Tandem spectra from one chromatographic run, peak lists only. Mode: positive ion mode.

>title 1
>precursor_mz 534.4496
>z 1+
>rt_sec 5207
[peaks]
- 181.1897 32
- 251.0897 36
- 269.1202 84
- 270.3347 43
- 312.3480 140
- 345.0135 79
- 382.2344 30
- 401.4122 58
- 422.0966 59
- 434.7529 51
- 439.5067 54
- 446.4877 47
- 448.4531 150
- 449.2664 138
- 450.0691 75
- 452.1511 65
- 457.3827 40
- 461.8994 42
- 472.5771 71
- 473.7277 92
- 474.8477 281
- 475.4767 230
- 476.4293 270
- 478.3823 53
- 485.8013 31
- 491.3142 56
- 492.9287 79
- 494.3867 35
- 498.5569 84
- 499.5529 138
- 505.0532 58
- 516.5971 1000
- 517.5283 533
- 518.3308 38
- 525.5965 76
- 526.5508 66

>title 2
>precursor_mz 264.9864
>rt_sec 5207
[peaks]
- 181.0239 12
- 207.0026 25
- 207.9740 11
- 221.9923 77
- 222.9764 1000
- 223.9778 777
- 224.9785 299
- 247.2414 16
- 247.9703 26
- 264.9863 749

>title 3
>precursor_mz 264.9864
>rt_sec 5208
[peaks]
- 81.0522 37
- 83.0373 27
- 109.1108 65
- 116.9954 18
- 118.0534 12
- 132.0992 225
- 133.1589 220
- 135.1524 91
- 141.0691 13
- 151.1878 30
- 163.2130 45
- 165.1384 19
- 167.1276 38
- 169.1750 22
- 177.1126 116
- 181.1982 87
- 191.1111 74
- 193.1784 61
- 201.1056 20
- 204.1270 44
- 205.1123 81
- 206.1985 95
- 210.0311 17
- 220.1070 25
- 222.0541 21
- 224.0366 29
- 237.1570 24
- 247.2642 1000
- 248.3148 53

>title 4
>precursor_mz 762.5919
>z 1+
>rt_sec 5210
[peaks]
- 184.0266 1000
- 184.9967 128
- 186.1010 57
- 335.3096 14
- 353.1890 16
- 378.4413 37
- 478.5447 16
- 506.5219 19
- 519.8033 10
- 621.6342 206
- 622.7072 36
- 638.8750 34
- 639.9770 24
- 658.8604 11
- 663.7198 12
- 674.7798 17
- 676.8363 16
- 678.2870 16
- 702.6197 26
- 703.6454 36
- 705.0607 10
- 718.7578 22
- 719.6469 140
- 720.7355 30
- 744.0917 14
- 744.8054 102
- 745.7584 50

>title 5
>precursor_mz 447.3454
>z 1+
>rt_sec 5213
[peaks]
- 83.1074 14
- 85.0465 274
- 99.0402 238
- 141.0590 796
- 148.9939 85
- 167.0502 18
- 286.8824 20
- 289.1591 1000
- 307.2103 454
- 387.2485 14
- 429.4350 50
- 431.2507 16

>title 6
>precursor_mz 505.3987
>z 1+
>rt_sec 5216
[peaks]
- 135.0032 36
- 167.1955 26
- 219.2328 31
- 227.2332 35
- 233.1861 26
- 251.0432 34
- 299.1823 47
- 301.1136 32
- 307.2432 66
- 319.3182 51
- 349.8871 133
- 359.4046 38
- 361.3808 96
- 362.3832 67
- 363.6990 39
- 390.3414 38
- 399.2621 52
- 406.3141 64
- 408.2209 38
- 417.3474 43
- 420.1432 54
- 421.2023 59
- 431.4373 37
- 433.4441 104
- 442.2974 68
- 445.3708 208
- 446.4963 112
- 447.4483 147
- 461.4562 79
- 463.4204 260
- 469.8212 72
- 476.4843 58
- 487.5116 1000
- 488.3831 245
- 496.3507 37
- 497.4649 79

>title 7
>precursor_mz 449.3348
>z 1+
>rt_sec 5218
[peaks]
- 85.1027 133
- 99.1283 41
- 108.0026 46
- 140.9850 299
- 142.1694 261
- 143.0360 49
- 179.1384 47
- 193.1115 62
- 289.2002 141
- 290.1572 330
- 291.1797 434
- 308.1303 198
- 309.2134 375
- 319.3202 55
- 321.2734 50
- 335.3690 54
- 351.2131 39
- 367.3243 40
- 373.3465 40
- 375.3480 58
- 385.4256 70
- 389.1885 446
- 390.3032 94
- 391.2150 231
- 392.0725 70
- 395.4504 42
- 403.3126 54
- 405.3742 90
- 406.2153 116
- 407.3846 57
- 408.3029 62
- 410.9404 40
- 419.0237 85
- 421.3986 81
- 431.3802 1000
- 432.4041 227

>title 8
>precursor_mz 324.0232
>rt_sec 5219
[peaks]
- 179.0272 20
- 222.9764 183
- 264.0030 434
- 264.9867 1000

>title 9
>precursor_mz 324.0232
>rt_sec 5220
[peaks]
- 69.0539 37
- 99.0142 21
- 121.0408 61
- 123.0232 28
- 135.1439 28
- 139.0662 30
- 153.0983 54
- 154.1472 38
- 168.1989 55
- 178.0707 35
- 179.1324 282
- 180.1117 96
- 182.1775 22
- 197.0916 28
- 198.2501 34
- 201.1878 41
- 210.2637 35
- 211.1339 108
- 237.2711 51
- 248.1198 58
- 251.2459 129
- 263.3200 93
- 264.1753 462
- 265.1033 546
- 266.1116 74
- 278.2560 24
- 281.0823 102
- 282.2513 144
- 283.3442 40
- 284.2763 51
- 287.2741 90
- 288.3024 30
- 289.3112 47
- 296.2519 41
- 306.2986 1000
- 307.2926 470

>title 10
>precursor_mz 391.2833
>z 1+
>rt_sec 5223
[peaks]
- 70.9981 128
- 113.0530 234
- 148.9685 1000
- 166.9830 268
- 260.9338 142
- 277.9810 20
- 279.1468 885
- 373.3832 71

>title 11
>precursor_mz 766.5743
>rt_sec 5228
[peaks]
- 184.0325 560
- 321.3157 11
- 341.3635 10
- 406.4939 25
- 482.5529 14
- 493.6684 58
- 521.6473 27
- 523.6784 33
- 526.5153 93
- 535.7313 10
- 561.8569 12
- 577.6193 12
- 583.6968 28
- 623.8578 10
- 624.8506 33
- 625.6891 957
- 626.6436 27
- 642.9357 18
- 643.6616 18
- 681.3223 14
- 705.8574 15
- 706.6611 38
- 707.6745 1000
- 708.6305 92
- 723.6641 211
- 724.5718 20
- 731.9485 11
- 748.7490 44
- 749.6409 108

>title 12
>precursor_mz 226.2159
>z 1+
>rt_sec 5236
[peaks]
- 94.0493 138
- 123.0753 54
- 141.0197 118
- 149.1747 40
- 152.1761 109
- 155.1736 77
- 165.1095 48
- 166.0968 808
- 168.0309 264
- 169.0968 130
- 170.8139 107
- 180.1278 364
- 182.0868 60
- 183.1610 38
- 184.0810 132
- 184.9863 449
- 198.2231 78
- 203.2604 70
- 208.2467 1000
- 209.2507 224

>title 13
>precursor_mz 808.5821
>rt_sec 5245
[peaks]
- 124.9994 19
- 146.9816 315
- 184.0730 1000
- 185.0768 26
- 465.2414 10
- 537.4852 21
- 603.5331 161
- 624.5075 38
- 625.5145 475
- 748.5759 21
- 749.5043 281
- 808.5793 175

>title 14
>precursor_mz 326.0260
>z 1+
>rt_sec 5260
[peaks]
- 103.0575 23
- 111.9552 31
- 131.0033 24
- 137.0014 37
- 171.0969 24
- 179.1862 35
- 180.1395 28
- 181.0828 62
- 182.1406 186
- 195.1992 92
- 206.1013 44
- 208.1953 42
- 209.0239 29
- 212.2563 77
- 217.1178 30
- 223.9785 52
- 226.2824 41
- 231.1439 45
- 244.0912 24
- 248.1248 37
- 249.1680 48
- 252.2236 75
- 263.2500 68
- 265.9268 1000
- 266.9779 196
- 268.0790 36
- 270.1333 22
- 280.2912 46
- 281.2635 73
- 284.2617 30
- 289.1058 28
- 290.3094 102
- 307.3419 209
- 308.2395 772
- 309.1866 197
- 310.1649 38

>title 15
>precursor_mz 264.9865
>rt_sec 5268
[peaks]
- 207.0029 25
- 221.9924 74
- 222.9766 1000
- 223.9779 717
- 224.9787 276
- 241.9875 11
- 247.2422 17
- 247.9709 14
- 264.9865 493

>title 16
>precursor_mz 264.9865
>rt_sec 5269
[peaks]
- 81.0411 125
- 111.0836 38
- 121.0445 37
- 125.0996 17
- 133.1574 264
- 134.0589 89
- 135.0791 15
- 146.1736 32
- 149.1798 18
- 151.1988 23
- 167.0818 120
- 169.1248 74
- 177.1947 128
- 178.2288 57
- 179.1710 111
- 185.1469 11
- 186.0201 31
- 187.0344 18
- 191.2227 31
- 203.1758 16
- 205.1745 108
- 206.9805 14
- 209.2206 88
- 219.1388 119
- 221.2049 20
- 222.1473 58
- 223.1042 169
- 229.1808 37
- 235.1176 37
- 237.1250 18
- 237.9177 66
- 247.2938 1000

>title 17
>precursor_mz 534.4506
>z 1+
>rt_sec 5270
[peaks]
- 278.6924 57
- 303.2527 49
- 305.0794 54
- 309.2720 66
- 313.3422 67
- 343.0905 56
- 386.2534 59
- 387.1852 48
- 389.2591 65
- 403.3782 48
- 404.4517 148
- 407.3683 61
- 430.2997 114
- 431.2678 75
- 432.4599 106
- 439.3793 53
- 447.2920 57
- 449.3006 141
- 452.5195 129
- 461.2805 157
- 467.2488 64
- 471.3149 54
- 472.9211 71
- 474.3470 408
- 475.3674 323
- 476.3691 273
- 477.3892 95
- 488.5428 80
- 489.5610 71
- 491.3682 68
- 498.5078 128
- 499.5273 60
- 516.4298 1000
- 517.5527 733
- 525.5523 76
- 526.5943 89

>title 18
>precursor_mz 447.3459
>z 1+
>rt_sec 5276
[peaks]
- 85.0358 232
- 99.0640 229
- 141.0651 846
- 148.9724 92
- 167.0447 16
- 286.3379 13
- 287.0480 16
- 287.7735 20
- 289.1626 1000
- 307.2229 416
- 387.1348 19
- 389.3010 22
- 401.6594 14
- 429.3819 47
- 431.3417 20

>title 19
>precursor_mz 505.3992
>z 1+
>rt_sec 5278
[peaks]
- 123.0298 60
- 147.0654 36
- 174.9280 73
- 207.1021 70
- 255.3163 94
- 315.3571 37
- 327.1957 71
- 331.3318 43
- 333.4152 92
- 374.2513 73
- 387.4211 112
- 388.3593 41
- 391.3795 68
- 407.4899 46
- 423.2996 157
- 424.2970 45
- 432.2191 51
- 433.3412 101
- 435.7763 54
- 441.3882 83
- 445.4005 468
- 446.2921 125
- 447.3737 378
- 452.5274 44
- 460.4861 49
- 461.5393 142
- 462.8140 49
- 469.4641 82
- 470.4196 134
- 487.5280 1000
- 488.4495 378
- 489.2064 53
- 491.9937 65
- 496.4319 102
- 497.0712 282
- 502.4675 44

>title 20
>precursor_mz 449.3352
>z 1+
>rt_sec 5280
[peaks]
- 85.1052 160
- 86.0457 129
- 101.1257 37
- 141.0358 314
- 142.1609 293
- 143.1898 117
- 150.8564 164
- 165.1829 48
- 205.1985 49
- 207.0213 66
- 238.1784 37
- 255.2709 43
- 281.2864 81
- 289.2551 233
- 290.3049 504
- 291.3206 523
- 299.3691 79
- 308.3172 200
- 309.3040 191
- 347.2858 141
- 363.4084 49
- 365.1658 49
- 367.2307 169
- 379.1770 37
- 387.4259 54
- 389.4009 300
- 391.1721 446
- 392.2945 39
- 403.3099 93
- 404.4247 56
- 406.2644 33
- 413.4186 110
- 428.5061 58
- 431.4204 1000
- 432.3784 130
- 433.3124 83

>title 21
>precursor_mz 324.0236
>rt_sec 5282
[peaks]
- 109.0422 31
- 123.1061 31
- 138.0793 67
- 151.0054 58
- 161.9140 63
- 168.1609 50
- 173.1868 28
- 175.0510 72
- 179.1628 239
- 180.0390 66
- 182.1145 28
- 192.1707 25
- 197.9678 43
- 210.2315 173
- 214.1659 99
- 218.0536 43
- 226.2228 30
- 234.2679 37
- 235.2098 48
- 236.2111 193
- 237.2847 41
- 261.2521 108
- 264.0005 630
- 265.0625 337
- 266.2188 165
- 267.2069 311
- 269.2847 53
- 271.2679 47
- 277.2739 75
- 279.2813 54
- 281.2128 32
- 283.0339 56
- 288.1547 36
- 296.1816 28
- 306.3797 1000
- 307.2975 216

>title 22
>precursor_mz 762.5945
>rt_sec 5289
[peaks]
- 184.0201 1000
- 185.0510 122
- 186.0729 106
- 312.3200 13
- 378.4284 82
- 394.4345 13
- 415.7389 14
- 432.4354 18
- 441.5374 13
- 458.4434 11
- 463.4427 33
- 482.4344 14
- 489.4469 17
- 491.4940 11
- 505.6731 17
- 506.4965 73
- 510.6732 11
- 519.5574 17
- 522.5330 14
- 541.2681 13
- 607.1761 11
- 621.6357 121
- 622.7431 20
- 632.7584 15
- 638.8406 43
- 659.7639 13
- 702.4203 19
- 703.7288 22
- 705.8442 13
- 718.5833 15
- 719.7388 124
- 720.6548 26
- 727.8767 19
- 730.7658 12
- 744.8798 102
- 745.8304 66

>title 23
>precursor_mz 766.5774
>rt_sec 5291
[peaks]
- 184.0178 443
- 339.3459 11
- 341.6509 12
- 467.5735 18
- 480.7741 12
- 493.5569 12
- 495.5660 70
- 509.6063 27
- 521.5526 33
- 523.6369 29
- 526.4730 90
- 535.6969 12
- 551.6213 10
- 583.6989 48
- 623.6785 17
- 625.6141 948
- 626.2273 49
- 642.7620 36
- 643.7111 12
- 672.7294 11
- 681.4441 15
- 682.4519 20
- 706.6531 24
- 707.6353 1000
- 708.6916 116
- 722.5411 11
- 723.6849 100
- 724.7264 41
- 748.7983 78
- 749.8131 94
- 758.2209 12

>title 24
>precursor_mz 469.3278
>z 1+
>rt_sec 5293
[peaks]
- 132.9937 38
- 163.0101 26
- 181.1521 37
- 183.1044 30
- 213.0763 27
- 281.1126 30
- 287.3227 44
- 307.2839 29
- 315.3009 32
- 325.2899 27
- 329.1470 1000
- 330.2216 240
- 355.3917 29
- 369.4550 27
- 384.1395 68
- 387.0370 29
- 395.4131 32
- 409.3293 135
- 411.4325 31
- 426.4079 42
- 427.3620 54
- 451.4348 400
- 452.3910 503
- 460.9302 76

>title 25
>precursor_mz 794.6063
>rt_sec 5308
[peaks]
- 183.9769 439
- 185.0465 18
- 495.6047 48
- 509.4949 16
- 521.5806 51
- 522.7604 12
- 523.5908 135
- 526.4152 27
- 535.5165 50
- 537.8189 15
- 549.5664 76
- 551.6008 29
- 577.7244 27
- 611.7193 46
- 648.9247 12
- 651.6050 43
- 652.7490 39
- 653.6760 1000
- 669.1240 12
- 670.8480 22
- 671.7252 10
- 709.4581 23
- 712.6160 11
- 735.6340 956
- 736.8427 85
- 751.6400 36
- 777.7404 22

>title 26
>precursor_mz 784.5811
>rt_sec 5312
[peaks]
- 184.0518 1000
- 185.0806 24
- 446.4494 12
- 497.5326 12
- 504.8068 15
- 509.6774 11
- 511.7563 11
- 522.5812 11
- 525.5480 20
- 528.4921 13
- 557.6177 23
- 579.7401 23
- 599.6577 10
- 600.8320 44
- 601.6978 198
- 602.7253 13
- 643.7515 24
- 661.9934 14
- 679.5047 18
- 699.4478 10
- 722.9409 21
- 724.6270 170
- 725.6766 918
- 726.7073 89
- 741.7159 17
- 749.7386 10
- 766.8898 64
- 767.7525 46
- 775.4420 11

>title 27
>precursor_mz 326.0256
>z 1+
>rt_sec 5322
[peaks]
- 85.0604 59
- 97.1154 34
- 103.0021 56
- 123.9631 62
- 140.0104 37
- 141.0771 132
- 149.1076 42
- 154.1251 53
- 167.1440 42
- 180.1372 95
- 181.1375 139
- 182.0598 220
- 197.1318 62
- 198.1060 76
- 200.0023 131
- 208.0871 126
- 209.9772 56
- 211.1021 35
- 212.2669 41
- 217.0911 88
- 220.1638 40
- 221.9491 73
- 225.0855 144
- 229.1946 77
- 238.1339 35
- 262.8969 46
- 264.0846 133
- 265.9841 805
- 267.1029 360
- 267.9321 52
- 284.2799 222
- 291.2747 37
- 298.3628 76
- 307.2654 326
- 308.3155 1000
- 309.2749 171

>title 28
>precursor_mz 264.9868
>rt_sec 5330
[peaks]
- 95.0656 81
- 111.1341 32
- 123.1362 88
- 124.1662 73
- 135.1432 17
- 136.0250 24
- 137.0166 49
- 147.1665 31
- 149.1354 87
- 151.1335 77
- 155.1066 17
- 159.1498 59
- 161.1240 46
- 164.9904 14
- 177.1286 114
- 179.0938 78
- 181.1203 76
- 182.2305 79
- 191.0204 72
- 193.1874 24
- 198.9352 18
- 205.2276 111
- 206.1949 31
- 207.1943 16
- 207.8254 18
- 209.7712 11
- 211.2634 23
- 219.2282 87
- 222.0688 17
- 223.0649 86
- 229.2347 36
- 237.2180 73
- 244.1484 21
- 246.2143 108
- 247.2048 1000
- 248.1696 126

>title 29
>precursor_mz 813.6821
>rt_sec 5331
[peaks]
- 183.9868 1000
- 185.0438 12
- 460.5452 13
- 508.4221 20
- 528.4573 24
- 529.4232 35
- 557.6630 16
- 558.5415 17
- 559.6921 12
- 571.4775 14
- 584.7281 12
- 630.7054 43
- 631.7096 17
- 650.7764 12
- 651.5770 12
- 672.6840 14
- 673.6756 133
- 684.6248 10
- 699.7015 12
- 724.9841 12
- 725.6743 14
- 728.5805 28
- 729.4854 17
- 731.6084 10
- 739.8087 11
- 752.0064 16
- 753.8237 99
- 754.6079 142
- 755.7040 118
- 756.7365 30
- 771.6665 143
- 794.9006 10
- 795.7938 319
- 796.7807 25
- 805.0049 10

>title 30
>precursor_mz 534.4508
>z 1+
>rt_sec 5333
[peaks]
- 222.1865 85
- 263.1570 58
- 264.8150 71
- 275.2736 72
- 348.2589 58
- 353.3655 61
- 385.3794 70
- 399.4279 69
- 403.4249 67
- 404.4794 72
- 406.0972 101
- 439.3692 107
- 448.1739 108
- 449.3434 67
- 450.2390 122
- 457.3729 80
- 458.8962 62
- 459.6755 61
- 467.7912 98
- 471.2256 94
- 472.5033 125
- 474.3566 326
- 475.2450 383
- 476.3032 453
- 477.2674 122
- 490.3898 164
- 491.5858 173
- 493.2585 67
- 498.5349 180
- 499.5785 236
- 506.5497 61
- 516.4787 1000
- 517.4809 909
- 518.6544 71
- 525.8721 226
- 526.5102 167

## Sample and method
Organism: Papio anubis
Acquired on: LTQ Orbitrap Velos (Thermo Scientific)
Material: fetal cardiac tissue
Project: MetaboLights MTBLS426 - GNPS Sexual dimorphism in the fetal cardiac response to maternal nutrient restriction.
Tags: Papio anubis
Accession: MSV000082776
